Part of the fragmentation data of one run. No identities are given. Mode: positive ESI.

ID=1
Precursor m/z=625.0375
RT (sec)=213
Peak m/z	RA
622.029	100
623.032	17
540.006	12
477.990	5
558.019	4
END

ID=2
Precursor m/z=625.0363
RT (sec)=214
Peak m/z	RA
622.029	100
623.032	18
540.007	11
477.989	4
558.016	4
END

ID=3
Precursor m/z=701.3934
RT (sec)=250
Peak m/z	RA
701.393	100
644.011	20
622.021	5
END

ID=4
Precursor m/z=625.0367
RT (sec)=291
Peak m/z	RA
622.029	100
623.032	18
540.006	11
477.989	5
558.017	4
END

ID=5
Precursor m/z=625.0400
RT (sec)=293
Peak m/z	RA
622.029	100
623.032	18
540.007	12
477.990	4
558.018	4
END

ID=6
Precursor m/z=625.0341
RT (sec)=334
Peak m/z	RA
622.029	100
623.032	17
540.006	11
477.990	4
558.017	3
END

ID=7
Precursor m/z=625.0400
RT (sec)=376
Peak m/z	RA
622.029	100
623.032	18
540.006	11
477.991	4
558.016	4
END

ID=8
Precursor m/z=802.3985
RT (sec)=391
Peak m/z	RA
337.274	100
556.303	100
557.303	31
538.292	25
338.278	18
586.313	18
140.070	11
188.093	11
220.037	10
170.081	10
604.326	8
152.070	8
784.385	7
766.374	7
122.062	7
802.401	5
294.073	5
587.317	5
539.294	5
250.046	4
350.148	4
558.311	4
478.293	4
134.060	3
END

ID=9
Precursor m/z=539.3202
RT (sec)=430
Peak m/z	RA
539.320	100
203.056	4
244.950	2
135.001	2
226.940	2
335.190	2
259.078	2
END

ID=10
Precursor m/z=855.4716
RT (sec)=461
Peak m/z	RA
855.475	100
575.229	11
683.357	7
531.405	5
338.285	4
END

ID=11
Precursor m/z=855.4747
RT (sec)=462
Peak m/z	RA
855.470	100
531.410	10
575.229	8
413.217	6
337.273	5
675.471	3
532.415	3
269.178	3
693.418	3
END

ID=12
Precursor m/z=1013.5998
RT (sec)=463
Peak m/z	RA
1013.599	100
733.357	3
734.363	3
END

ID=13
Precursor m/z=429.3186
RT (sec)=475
Peak m/z	RA
429.318	100
311.294	11
90.979	4
155.107	3
END

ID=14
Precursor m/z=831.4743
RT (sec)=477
Peak m/z	RA
831.471	100
507.403	19
184.073	18
314.283	9
575.230	9
659.354	7
313.274	7
413.212	6
508.411	6
651.442	4
END

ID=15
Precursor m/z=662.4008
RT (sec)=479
Peak m/z	RA
662.398	100
184.075	3
549.306	2
END

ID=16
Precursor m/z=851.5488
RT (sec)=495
Peak m/z	RA
851.549	100
849.528	9
184.073	5
521.309	5
793.503	4
571.300	4
185.081	4
END

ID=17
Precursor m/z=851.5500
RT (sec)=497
Peak m/z	RA
851.548	100
571.311	5
521.305	3
184.072	3
849.543	3
338.278	2
353.236	2
END

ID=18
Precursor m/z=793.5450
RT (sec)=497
Peak m/z	RA
184.073	100
605.549	37
606.555	15
337.270	11
185.076	9
265.252	6
352.283	5
277.215	5
351.261	5
613.484	5
607.557	4
338.270	4
81.069	4
531.397	4
790.617	4
421.274	3
END

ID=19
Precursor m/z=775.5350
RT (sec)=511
Peak m/z	RA
184.073	100
613.484	70
614.482	37
338.271	16
306.280	12
775.534	11
320.260	6
194.999	6
604.533	6
185.074	5
521.430	5
598.544	5
595.476	4
603.530	4
616.488	4
END

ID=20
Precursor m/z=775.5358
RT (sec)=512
Peak m/z	RA
184.073	100
613.484	33
185.077	15
306.277	12
338.269	12
614.495	8
603.540	8
195.007	8
775.527	6
772.536	5
604.545	4
615.487	3
END

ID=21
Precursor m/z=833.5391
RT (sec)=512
Peak m/z	RA
184.075	100
833.534	42
86.098	6
747.500	4
END

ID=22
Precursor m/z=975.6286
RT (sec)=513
Peak m/z	RA
337.275	100
353.269	30
338.276	29
633.506	26
615.495	23
279.232	19
371.285	11
634.512	10
616.502	10
354.272	9
261.219	8
372.283	7
237.119	4
109.101	4
280.230	4
149.134	4
243.211	3
163.147	3
END

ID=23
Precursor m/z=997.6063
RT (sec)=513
Peak m/z	RA
997.604	100
995.588	62
994.584	5
306.280	5
END

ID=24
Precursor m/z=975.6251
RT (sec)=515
Peak m/z	RA
337.275	100
353.273	66
633.508	45
615.496	44
279.232	41
371.281	29
338.275	25
616.506	20
634.509	16
354.271	14
280.234	13
335.259	11
372.285	8
297.241	8
277.220	8
617.512	7
635.502	7
113.097	5
135.114	5
517.430	5
261.218	5
179.143	5
123.113	5
263.240	4
597.491	4
109.101	4
END

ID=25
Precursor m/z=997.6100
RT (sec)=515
Peak m/z	RA
997.606	100
995.590	56
683.356	4
306.280	3
993.587	3
END

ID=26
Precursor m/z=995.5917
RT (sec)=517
Peak m/z	RA
995.594	100
993.580	16
325.208	6
306.279	5
END

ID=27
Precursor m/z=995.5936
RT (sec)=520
Peak m/z	RA
995.590	100
683.369	4
993.568	4
END

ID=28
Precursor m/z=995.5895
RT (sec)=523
Peak m/z	RA
995.596	100
993.564	13
353.268	4
END

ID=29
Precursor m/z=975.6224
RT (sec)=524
Peak m/z	RA
353.268	100
337.276	50
279.230	39
632.492	36
335.258	33
369.268	21
615.500	21
631.488	20
634.506	20
339.290	19
338.272	18
354.274	18
371.285	18
277.218	17
613.482	16
633.513	16
681.340	16
757.533	15
END

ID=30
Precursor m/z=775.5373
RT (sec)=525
Peak m/z	RA
184.074	100
306.280	52
613.484	16
307.284	9
614.479	9
195.004	8
337.278	7
340.288	7
603.534	7
185.077	6
338.275	6
335.261	5
238.178	5
633.577	5
121.102	4
339.281	4
107.084	4
722.543	3
772.508	3
125.001	3
86.097	3
END

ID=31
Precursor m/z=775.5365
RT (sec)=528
Peak m/z	RA
184.073	100
306.278	32
259.206	23
628.516	14
337.272	14
614.487	12
613.478	12
195.004	10
603.540	9
340.288	9
333.240	9
185.078	8
307.280	7
161.134	7
604.540	6
335.255	4
322.273	4
86.096	4
135.116	4
243.211	3
338.277	3
341.287	3
END

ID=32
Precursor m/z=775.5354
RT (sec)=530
Peak m/z	RA
184.074	100
337.271	17
306.279	15
185.074	14
340.286	12
603.531	10
613.484	9
614.485	9
333.244	8
238.181	7
628.511	7
338.273	6
259.205	6
322.271	5
604.541	5
307.283	5
335.259	4
195.003	4
149.132	4
341.288	4
629.508	4
95.086	4
133.102	4
86.096	3
109.102	3
320.261	3
173.138	3
END

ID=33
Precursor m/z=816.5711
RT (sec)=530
Peak m/z	RA
184.073	100
631.568	28
632.569	20
759.533	6
207.999	6
814.555	5
185.076	5
291.271	5
629.570	5
633.572	4
198.975	4
379.309	3
95.084	3
216.987	3
END

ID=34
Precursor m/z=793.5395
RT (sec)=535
Peak m/z	RA
184.073	100
605.549	27
606.554	14
185.076	5
457.234	5
607.554	4
195.001	3
END

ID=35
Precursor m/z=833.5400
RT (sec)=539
Peak m/z	RA
833.538	100
184.074	94
521.311	10
207.996	9
553.296	5
537.295	4
831.510	4
125.000	4
747.485	4
653.558	3
135.116	3
END

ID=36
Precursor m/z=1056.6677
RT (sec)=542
Peak m/z	RA
570.510	100
552.499	78
571.511	39
553.500	29
280.264	15
534.480	12
572.518	9
262.257	9
554.505	8
535.495	8
314.271	7
298.274	7
767.578	4
END

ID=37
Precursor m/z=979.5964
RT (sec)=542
Peak m/z	RA
979.596	100
683.363	3
699.360	1
684.368	1
977.567	1
817.549	1
976.572	1
END

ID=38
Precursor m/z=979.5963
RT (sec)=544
Peak m/z	RA
979.597	100
683.363	3
699.354	2
684.366	1
700.359	1
817.551	1
977.585	1
818.548	1
END

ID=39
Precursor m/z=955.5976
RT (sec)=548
Peak m/z	RA
335.258	100
613.484	39
353.268	35
953.577	34
337.276	26
279.233	23
336.259	17
614.489	17
261.225	16
354.272	15
351.254	13
955.592	11
757.523	8
129.056	8
123.041	7
338.276	6
615.493	6
775.546	6
776.535	6
387.258	6
479.300	6
259.208	5
233.224	5
632.498	5
177.164	5
631.512	5
369.244	5
263.239	5
END

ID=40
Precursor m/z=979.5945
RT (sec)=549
Peak m/z	RA
977.581	100
979.596	69
683.367	6
END

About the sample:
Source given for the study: food metagenome
MS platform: maXis
Preparation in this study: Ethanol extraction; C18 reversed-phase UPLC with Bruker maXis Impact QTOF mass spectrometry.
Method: C18 RP-UPLC, Bruker maXis Impact QTOF
Material: food
Extract: ethanol
Dataset: ONR - Human Diet - QTOF
